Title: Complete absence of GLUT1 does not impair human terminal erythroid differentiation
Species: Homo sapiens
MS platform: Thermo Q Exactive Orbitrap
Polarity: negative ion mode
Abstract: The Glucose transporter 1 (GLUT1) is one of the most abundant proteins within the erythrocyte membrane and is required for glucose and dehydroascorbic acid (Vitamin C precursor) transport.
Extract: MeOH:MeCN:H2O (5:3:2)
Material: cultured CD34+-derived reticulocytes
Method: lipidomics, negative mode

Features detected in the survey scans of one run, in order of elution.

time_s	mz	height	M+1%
112	430.8705	1.5e4	-
112	382.3072	1.2e4	-
112	205.0863	1.2e4	-
112	244.1552	1.2e4	-
112	174.8600	1.0e4	-
113	270.2156	1.1e5	-
113	321.1741	5.4e4	25
113	303.1966	2.5e4	-
113	495.2154	1.9e4	-
113	267.1585	1.7e4	-
113	393.9626	1.4e4	-
113	221.0663	1.3e4	-
113	250.1195	1.2e4	-
113	211.0971	1.1e4	-
113	261.1860	4.8e4	-
113	217.0865	4.0e4	-
113	375.2174	2.5e4	-
113	350.2101	2.5e4	-
113	237.9500	1.6e4	-
113	201.0762	1.2e4	-
114	567.3328	1.7e5	38
114	379.2491	1.6e5	24
114	523.3429	4.2e4	-
114	409.2595	3.7e4	-
114	501.1344	2.7e4	-
114	457.1904	3.5e4	-
114	199.9011	1.1e4	-
115	467.3013	1.3e5	30
115	235.1700	3.9e4	-
115	507.3475	2.6e4	-
115	256.1997	2.4e4	-
115	363.2540	1.4e4	-
115	194.0929	1.2e4	-
115	305.1759	6.3e4	-
115	285.2070	2.5e4	-
115	135.8935	1.2e4	-
115	142.0862	1.0e4	-
115	240.9246	8.6e3	-
115	281.2122	6.3e4	-
115	537.3223	6.0e4	-
115	233.1908	3.1e4	-
115	277.1447	1.8e4	-
115	835.4282	1.3e4	-
115	465.2856	1.3e4	-
115	383.2803	1.1e4	-
116	314.0776	8.7e4	-
116	305.2121	8.3e4	20
116	315.0751	5.4e4	-
116	298.0463	4.5e4	-
116	481.3171	3.9e4	-
116	299.0439	3.4e4	-
116	407.2437	3.2e4	-
116	429.3008	3.2e4	-
116	437.2907	1.5e4	-
116	359.0148	1.0e4	-
116	461.1159	9.7e3	-
116	146.0811	9.5e3	-
116	159.8928	9.4e3	-
117	323.1687	4.9e4	-
117	367.2126	4.5e4	-
117	319.2278	7.2e4	-
117	282.2156	1.5e4	-
117	321.2434	1.4e4	-
117	1116.2121	1.3e4	-
118	293.2123	1.6e5	17
118	422.3277	1.1e5	27
118	348.2213	4.1e4	-
118	754.4518	2.0e4	-
118	230.9770	1.2e4	-
118	181.0862	1.0e4	-
118	195.1020	9.0e3	-
118	567.2785	3.5e4	-
118	285.2436	3.4e4	-
118	536.1812	2.5e4	-
118	455.1755	2.5e4	-
119	291.1603	9.4e4	-
119	497.2911	8.2e4	34
119	543.2963	4.7e4	-
119	327.2541	3.5e4	-
119	162.0186	1.4e4	-
119	397.3322	1.2e4	-
119	223.0193	1.1e4	-
119	519.2963	1.1e5	29
119	284.2312	1.2e4	-
119	224.0315	1.1e4	-
119	132.0442	9.8e3	-
119	279.1637	1.5e5	17
119	158.9380	8.2e4	-
119	199.1153	5.0e4	-
119	329.1609	4.8e4	-
119	347.1715	3.3e4	-
119	675.4113	2.3e4	-
120	295.1190	2.7e4	-
120	492.2199	2.2e4	-
120	506.3486	2.1e4	-
120	142.0498	1.3e4	-
120	701.3334	8.9e4	49
120	476.2053	5.2e4	-
120	432.1790	4.4e4	-
120	448.1740	4.3e4	-
120	477.2133	3.5e4	-
120	537.3227	3.5e4	-
120	483.3328	2.2e4	-
120	321.2198	1.9e4	-
120	257.1394	1.4e4	-
120	1115.2120	1.3e4	-
120	595.1206	1.2e4	-
121	376.2258	9.6e4	-
121	396.1460	8.0e4	-
121	162.0605	5.5e4	-
121	391.1983	5.3e4	-
121	393.2645	3.7e4	-
121	568.2679	3.5e4	-
121	411.0941	2.5e4	-
121	543.2156	1.6e4	-
121	267.1715	1.6e4	-
121	243.8861	1.2e4	-
121	247.8988	1.2e4	-
121	162.0662	1.1e4	-
121	202.0980	1.1e4	-
121	393.1718	9.6e4	-
121	301.1810	7.2e4	-
121	183.0110	4.7e4	-
121	305.2118	4.4e4	-
121	317.2120	2.8e4	-
121	223.1699	2.2e4	-
121	152.9103	2.1e4	-
121	409.1456	1.6e4	-
121	201.8583	1.5e4	-
121	229.1085	1.3e4	-
121	373.1866	1.2e4	-
121	220.8726	1.2e4	-
121	1158.1683	1.1e4	-
121	426.0220	1.0e4	-
122	485.2788	1.6e5	18
122	544.2681	1.6e5	26
122	529.3046	7.9e4	-
122	510.2194	7.2e4	-
122	429.2132	6.5e4	-
122	447.2239	5.1e4	-
122	573.3311	5.0e4	-
122	325.0784	4.5e4	-
122	495.3809	3.3e4	-
122	617.3576	3.0e4	-
122	549.3227	2.1e4	-
122	445.2957	1.8e4	-
122	498.3548	1.5e4	-
122	159.0653	1.3e4	-
122	303.2331	1.2e4	-
122	241.1192	1.0e4	-
122	199.8496	1.0e4	-
122	291.2001	1.7e5	-
122	209.1905	2.4e4	-
122	388.1557	1.8e4	-
122	204.0258	1.2e4	-
122	817.1563	1.0e4	-
123	355.1769	1.7e4	-
123	347.2229	8.3e4	-
123	301.2173	2.4e4	-
123	489.3431	1.8e4	-
123	385.1873	1.5e5	22
123	457.1905	9.3e4	28
123	407.2652	7.5e4	-
123	392.1478	5.4e4	-
123	547.2521	5.0e4	-
123	408.1426	4.8e4	-
123	538.1966	2.7e4	-
124	429.3333	1.1e5	28
124	319.2279	6.4e4	-
124	299.2228	4.0e4	-
124	466.1932	3.6e4	-
124	547.3068	3.4e4	-
124	619.2891	3.3e4	-
124	441.1953	3.2e4	-
124	429.3006	2.8e4	-
124	459.3269	1.7e4	-
124	166.0395	1.1e4	-
124	217.1081	1.1e4	-
125	421.2266	1.0e5	-
125	361.2386	9.5e4	-
125	306.0766	7.7e4	-
125	352.1160	7.3e4	-
125	368.1113	4.6e4	-
125	321.2435	4.0e4	-
125	548.2624	3.4e4	-
125	929.5792	2.6e4	-
125	570.2837	2.5e4	-
125	216.8533	1.5e4	-
125	364.2261	1.4e4	-
125	227.9895	1.1e4	-
125	585.3435	1.7e5	43
125	323.1898	4.7e4	-
125	337.1845	4.5e4	-
125	601.3384	3.4e4	-
125	376.1296	2.4e4	-
125	317.1608	2.3e4	-
125	284.2311	2.0e4	-
125	192.9807	1.3e4	-
126	333.1558	1.8e5	-
126	281.1734	1.4e5	-
